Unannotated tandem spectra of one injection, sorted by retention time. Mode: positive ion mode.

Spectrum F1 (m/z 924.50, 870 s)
416.213 100
120.081 64
702.340 50
136.076 45
248.126 38
147.077 26
288.156 25
86.095 24
919.864 23
919.482 23
684.333 22
911.503 22
909.435 22
922.093 20

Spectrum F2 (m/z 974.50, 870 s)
416.213 100
702.340 44
120.080 37
248.125 34
136.075 28
417.215 26
147.076 26
398.198 26
815.424 22
556.266 22
968.975 22
288.155 22
703.339 21
684.337 20

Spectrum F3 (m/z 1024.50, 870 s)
416.214 100
702.341 51
248.125 27
147.078 26
398.203 25
684.332 23
288.157 23
120.081 22
417.217 19
703.350 19
136.076 18
815.423 16
645.315 15
1022.974 14

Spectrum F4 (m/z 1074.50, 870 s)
416.215 100
702.335 47
248.125 28
288.157 28
417.216 27
703.340 21
147.076 20
684.330 19
120.081 18
815.413 17
398.200 16
544.269 16
136.076 15
556.272 14

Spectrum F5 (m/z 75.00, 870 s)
59.049 100
53.001 11
58.066 9
61.038 9
70.064 8
69.047 7
72.079 6
54.032 5
53.037 5
61.027 5
55.051 5
69.986 5
65.038 4
61.055 3

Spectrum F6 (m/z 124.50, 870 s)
118.084 100
59.049 52
65.038 48
58.065 46
77.038 28
73.064 25
121.027 24
119.085 24
72.080 19
91.053 17
93.069 16
93.039 16
122.092 16
59.072 16

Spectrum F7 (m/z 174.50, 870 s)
158.155 100
149.028 41
105.070 32
135.044 29
107.074 26
169.079 25
156.093 24
73.067 21
135.118 19
129.068 18
134.097 18
93.067 17
163.042 17
81.071 16

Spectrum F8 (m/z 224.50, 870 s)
205.161 100
149.024 73
159.067 39
220.182 39
165.060 37
145.102 29
119.087 29
129.070 25
93.070 24
133.100 23
95.086 23
219.173 22
135.116 22
206.163 21

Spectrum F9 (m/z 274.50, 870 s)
149.024 100
271.241 29
261.223 9
81.070 8
150.028 8
205.086 8
95.085 8
147.118 7
121.064 7
272.249 6
256.299 6
121.101 6
201.048 5
123.117 5

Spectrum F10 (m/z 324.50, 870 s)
279.232 100
280.236 32
297.242 19
261.222 11
113.059 11
314.341 8
147.117 6
81.069 6
314.271 6
298.247 5
121.100 5
133.100 4
95.085 4
135.116 4

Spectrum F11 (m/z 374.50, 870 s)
105.069 100
106.074 16
121.065 16
353.210 9
129.055 3
147.065 3
119.050 3
267.123 3
113.060 2
149.024 2
354.210 2
93.070 2

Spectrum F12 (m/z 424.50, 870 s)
105.071 100
121.067 87
387.182 53
409.165 50
388.188 35
267.126 32
147.068 20
410.172 16
129.057 16
106.075 12
389.189 11
122.070 10
69.035 9
268.131 8

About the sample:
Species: Homo sapiens
MS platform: TripleTOF 5600+
Study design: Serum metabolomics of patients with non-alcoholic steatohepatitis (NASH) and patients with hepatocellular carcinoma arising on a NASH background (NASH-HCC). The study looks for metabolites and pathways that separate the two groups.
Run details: clinical group: NASH with hepatocellular carcinoma; material: serum; method: SWATH positive mode
Study: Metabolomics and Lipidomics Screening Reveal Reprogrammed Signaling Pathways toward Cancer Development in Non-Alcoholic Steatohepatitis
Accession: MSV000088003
